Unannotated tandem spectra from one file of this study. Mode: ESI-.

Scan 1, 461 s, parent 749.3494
749.3456 100
713.3721 82
677.3958 64
641.4194 46
605.4429 8
311.2228 6

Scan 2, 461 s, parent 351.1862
96.9600 100

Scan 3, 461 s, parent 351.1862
96.9602 100

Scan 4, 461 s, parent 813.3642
744.2948 100
657.2137 62
351.1240 32
813.3652 29
349.1081 22
726.2835 10
675.2229 9
481.1295 5
795.3539 5
498.1329 5

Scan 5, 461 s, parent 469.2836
469.2836 100

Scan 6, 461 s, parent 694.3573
694.3574 100

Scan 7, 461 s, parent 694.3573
694.3581 100
579.3307 67
255.2329 23
152.9957 12
187.0975 8

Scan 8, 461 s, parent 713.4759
713.4761 100

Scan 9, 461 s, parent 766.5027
766.5027 100

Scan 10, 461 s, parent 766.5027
279.2329 100
766.5097 85

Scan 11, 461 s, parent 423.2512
152.9959 100
78.9589 23
405.2799 7

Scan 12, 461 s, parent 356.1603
356.1610 100
116.9286 13
117.9286 11
99.9258 8
115.9205 7
310.3212 5
100.9261 5
116.9204 3
338.3149 3
